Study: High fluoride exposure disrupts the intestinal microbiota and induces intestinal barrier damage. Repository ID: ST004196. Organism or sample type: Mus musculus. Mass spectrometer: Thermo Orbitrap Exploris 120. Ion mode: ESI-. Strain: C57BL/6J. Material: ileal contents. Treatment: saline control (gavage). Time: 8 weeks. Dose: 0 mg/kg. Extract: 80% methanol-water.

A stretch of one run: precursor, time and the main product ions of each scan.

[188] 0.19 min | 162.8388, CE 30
(44.0699 1)
(44.9981 1)
(59.0138 2)
(74.0328 1)
(91.0134 1)
(119.0500 3)
(162.8388 100)

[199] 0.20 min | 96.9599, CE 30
(72.9569 1)
(78.9589 13)
(96.9600 100)

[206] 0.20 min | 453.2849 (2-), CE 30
(145.9308 2)
(217.8602 9)
(235.8708 7)
(263.8658 10)
(407.2790 100)
(408.2820 2)

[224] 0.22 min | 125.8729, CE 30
(41.9986 8)
(49.0126 5)
(60.0511 4)
(73.9116 4)
(125.8729 100)

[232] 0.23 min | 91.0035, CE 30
(44.9981 100)

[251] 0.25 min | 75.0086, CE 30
(72.9930 1)
(75.0086 100)

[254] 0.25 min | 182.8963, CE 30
(53.3800 9)
(57.1420 9)
(62.7629 8)
(71.4193 9)
(94.9167 98)
(116.7374 9)
(138.9069 100)

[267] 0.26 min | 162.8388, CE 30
(44.0085 1)
(44.9981 1)
(59.0136 2)
(91.0552 3)
(103.9006 1)
(119.0503 4)
(162.8387 100)

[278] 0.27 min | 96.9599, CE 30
(53.0138 1)
(78.9589 11)
(96.9600 100)

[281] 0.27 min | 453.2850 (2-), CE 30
(145.9308 3)
(217.8604 8)
(219.8757 2)
(235.8711 6)
(263.8655 11)
(407.2791 100)
(408.2803 2)

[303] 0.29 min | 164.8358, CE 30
(72.9927 3)
(121.0294 3)
(147.0447 15)
(164.8359 100)

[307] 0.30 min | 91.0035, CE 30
(44.9981 100)

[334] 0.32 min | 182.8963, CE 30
(43.2933 8)
(45.6315 9)
(45.6772 7)
(94.9168 95)
(138.9064 100)

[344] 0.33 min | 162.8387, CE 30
(44.9981 1)
(59.0140 1)
(62.0646 1)
(73.0294 1)
(91.0553 2)
(119.0501 1)
(131.8820 1)
(162.8388 100)

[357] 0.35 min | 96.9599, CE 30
(46.0648 1)
(78.9589 13)
(96.9600 100)

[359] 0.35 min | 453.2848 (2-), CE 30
(200.8596 2)
(217.8602 11)
(263.8659 7)
(407.2078 2)
(407.2790 100)
(407.3476 4)
(408.2805 2)

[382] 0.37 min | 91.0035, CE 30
(44.9981 100)

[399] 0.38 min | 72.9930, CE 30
(44.9981 17)
(72.9930 100)

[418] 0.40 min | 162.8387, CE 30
(44.9981 1)
(59.0138 2)
(91.0552 2)
(119.0501 2)
(127.8699 1)
(162.8388 100)

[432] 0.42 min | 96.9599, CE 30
(78.9588 12)
(96.9600 100)

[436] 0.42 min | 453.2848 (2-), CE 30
(145.9298 3)
(217.8602 9)
(235.8709 7)
(263.8655 10)
(307.8572 2)
(407.2790 100)
(408.2845 2)

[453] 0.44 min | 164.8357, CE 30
(61.9222 3)
(64.0107 3)
(78.9175 3)
(121.0294 3)
(147.0450 13)
(164.8358 100)

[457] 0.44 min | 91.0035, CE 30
(44.9981 100)

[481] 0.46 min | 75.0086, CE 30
(72.9930 1)
(75.0086 100)

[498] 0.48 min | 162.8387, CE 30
(44.9982 1)
(59.0138 2)
(73.0294 1)
(91.0549 2)
(119.0496 1)
(157.9952 1)
(162.8387 100)

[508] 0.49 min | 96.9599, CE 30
(70.0614 1)
(78.9589 14)
(96.9601 100)

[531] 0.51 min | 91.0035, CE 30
(44.9981 100)

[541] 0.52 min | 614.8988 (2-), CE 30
(158.9782 15)
(272.9580 100)
(273.9594 5)
(386.9381 16)

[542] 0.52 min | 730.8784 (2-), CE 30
(158.9781 30)
(159.9793 5)
(160.9753 3)
(272.9582 100)
(273.9595 30)
(274.9565 36)
(275.9574 3)
(386.9379 21)
(387.9390 11)
(388.9367 16)
(389.9353 2)
(500.9182 7)
(501.9198 5)
(502.9169 9)

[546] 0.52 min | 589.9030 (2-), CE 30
(130.9834 18)
(132.9806 5)
(158.9782 100)
(159.9794 32)
(160.9754 29)
(244.9635 23)
(245.9645 18)
(246.9615 22)
(247.9643 6)
(272.9582 42)
(273.9596 29)
(274.9565 37)
(275.9579 10)
(360.9428 4)
(427.9193 17)
(428.9167 30)
(429.9176 50)
(430.9159 6)

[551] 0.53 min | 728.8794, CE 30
(158.9782 23)
(272.9581 100)
(273.9597 8)
(386.9382 17)
(387.9400 2)
(500.9179 4)

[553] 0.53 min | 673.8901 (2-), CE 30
(158.9782 60)
(159.9796 10)
(160.9750 6)
(174.9558 12)
(244.9635 2)
(272.9583 100)
(273.9597 34)
(274.9567 28)
(275.9583 3)
(288.9355 11)
(386.9375 16)
(387.9393 7)
(388.9364 9)
(402.9155 3)
(500.9182 7)
(501.9225 6)
(502.9173 8)
(503.9157 3)

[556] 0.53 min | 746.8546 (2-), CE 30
(158.9783 46)
(159.9796 8)
(174.9557 14)
(272.9584 99)
(273.9595 34)
(274.9567 40)
(288.9359 100)
(289.9373 18)
(290.9342 17)
(386.9382 9)
(387.9391 8)
(388.9373 8)
(402.9157 60)
(403.9170 21)
(404.9143 33)
(418.8942 9)
(516.8961 10)
(518.8957 12)

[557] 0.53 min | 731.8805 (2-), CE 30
(158.9782 42)
(159.9797 9)
(160.9752 7)
(174.9556 8)
(272.9583 100)
(273.9595 48)
(274.9565 50)
(275.9584 10)
(288.9360 29)
(289.9380 6)
(304.9134 5)
(386.9375 14)
(387.9392 15)
(388.9367 17)
(389.9391 7)
(402.9168 8)
(502.9179 8)
(503.9173 6)

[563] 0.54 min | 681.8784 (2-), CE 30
(158.9782 63)
(159.9788 10)
(160.9765 7)
(174.9565 10)
(272.9585 100)
(273.9600 33)
(274.9568 34)
(275.9591 7)
(288.9361 41)
(386.9383 13)
(387.9394 7)
(388.9372 7)
(402.9156 28)
(403.9167 11)
(404.9163 10)
(516.8965 13)
(517.9006 9)
(518.8952 12)

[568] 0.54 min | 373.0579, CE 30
(114.9885 10)
(130.9834 18)
(158.9781 100)
(231.0832 10)
(259.0780 48)

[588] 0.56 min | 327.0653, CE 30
(114.9886 2)
(130.9834 3)
(145.0980 2)
(146.9384 3)
(158.9782 15)
(174.9558 7)
(214.0567 2)
(231.0831 33)
(259.0779 100)
(260.0796 3)

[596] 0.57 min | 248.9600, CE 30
(112.9853 100)

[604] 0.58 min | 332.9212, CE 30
(112.9853 100)
(180.9726 3)

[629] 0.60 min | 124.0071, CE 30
(79.9572 7)
(124.0070 100)

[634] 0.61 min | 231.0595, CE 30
(74.0246 4)
(104.0351 100)
(231.0595 6)

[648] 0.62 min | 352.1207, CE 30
(124.0071 100)

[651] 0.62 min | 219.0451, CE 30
(58.9088 2)
(108.9850 2)
(131.0458 19)
(146.0457 6)
(157.0610 2)
(163.0608 2)
(175.0717 5)
(181.0714 100)
(183.0756 5)
(219.0451 11)

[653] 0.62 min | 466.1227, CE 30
(124.0071 100)

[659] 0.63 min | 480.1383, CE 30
(124.0071 100)

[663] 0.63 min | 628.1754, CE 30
(124.0071 100)

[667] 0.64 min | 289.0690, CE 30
(108.9018 17)
(113.0354 3)
(124.0072 100)
(126.0025 31)
(209.9090 8)
(211.0364 3)
(229.9805 6)
(245.0886 8)
(253.0935 8)
(289.0696 10)

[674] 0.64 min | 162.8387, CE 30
(59.0137 1)
(103.0035 1)
(162.8387 100)

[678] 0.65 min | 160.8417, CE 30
(59.0138 2)
(71.0138 2)
(73.0294 2)
(85.0292 1)
(89.0241 1)
(101.0242 1)
(113.0240 2)
(160.8416 100)

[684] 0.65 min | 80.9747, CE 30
(44.9981 31)
(80.9744 100)

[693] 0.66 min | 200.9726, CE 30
(74.0069 21)
(75.0105 10)
(76.0026 4)
(80.9650 70)
(81.9644 9)
(82.9609 8)
(112.9371 6)
(120.0124 10)
(121.0161 12)
(122.0079 3)
(136.0071 28)
(137.0108 38)
(138.0024 9)
(163.8392 11)
(164.8358 100)
(165.8364 9)
(166.8329 30)
(200.9710 39)

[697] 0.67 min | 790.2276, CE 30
(124.0071 100)

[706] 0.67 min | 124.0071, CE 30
(79.9573 7)
(124.0071 100)

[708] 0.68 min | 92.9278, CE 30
(92.9278 100)

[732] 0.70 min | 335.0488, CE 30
(167.0207 100)

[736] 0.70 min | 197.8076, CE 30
(160.8418 23)
(162.8387 62)
(197.8075 100)

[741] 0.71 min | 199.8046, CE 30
(74.0069 39)
(80.9650 79)
(112.9372 13)
(120.0122 26)
(136.0071 91)
(162.8388 40)
(164.8358 38)
(199.8046 100)

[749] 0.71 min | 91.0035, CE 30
(44.9981 100)

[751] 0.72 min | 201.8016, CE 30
(74.0068 15)
(75.0104 3)
(76.0027 10)
(80.9650 33)
(81.9644 2)
(82.9608 20)
(112.9370 2)
(114.9327 6)
(120.0124 9)
(121.0163 3)
(122.0078 6)
(136.0071 27)
(137.0107 10)
(138.0024 22)
(164.8358 61)
(166.8330 19)
(173.0565 2)
(201.8016 100)

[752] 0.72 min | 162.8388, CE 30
(59.0139 1)
(71.0137 1)
(73.0294 1)
(105.0189 1)
(162.8387 100)

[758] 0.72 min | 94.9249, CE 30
(79.9568 1)
(94.9249 100)

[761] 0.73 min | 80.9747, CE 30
(44.9981 30)
(80.9746 100)

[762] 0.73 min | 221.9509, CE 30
(80.9649 3)
(96.9599 2)
(112.0015 4)
(134.9190 100)
(146.0461 5)
(157.9891 11)
(175.9961 3)
(221.9508 44)

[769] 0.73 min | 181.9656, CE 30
(124.0071 100)
(181.9654 3)

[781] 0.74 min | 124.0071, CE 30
(79.9572 7)
(124.0070 100)

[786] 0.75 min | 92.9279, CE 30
(92.9278 100)

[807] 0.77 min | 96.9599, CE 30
(78.9589 2)
(96.9599 100)

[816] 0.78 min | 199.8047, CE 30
(74.0069 43)
(80.9650 85)
(112.9371 13)
(120.0122 27)
(124.0069 2)
(136.0071 100)
(162.8388 41)
(164.8359 37)
(199.8046 91)

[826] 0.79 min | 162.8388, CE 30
(89.0243 2)
(104.0353 1)
(162.8387 100)

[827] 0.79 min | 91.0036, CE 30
(44.9981 100)

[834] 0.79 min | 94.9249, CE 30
(56.9298 1)
(67.0300 1)
(94.9250 100)

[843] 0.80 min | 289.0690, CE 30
(61.9882 3)
(87.0087 4)
(92.9282 3)
(124.0074 7)
(125.8731 13)
(133.0143 2)
(160.8417 100)
(161.8419 2)
(200.9731 5)
(208.0275 4)
(208.9106 5)
(209.0312 7)
(209.9085 23)
(221.9491 3)
(251.0782 4)
(252.8991 3)

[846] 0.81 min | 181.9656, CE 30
(59.0137 2)
(89.0242 4)
(101.0244 3)
(124.0071 100)
(181.9658 4)

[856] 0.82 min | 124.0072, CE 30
(79.9573 7)
(124.0071 100)
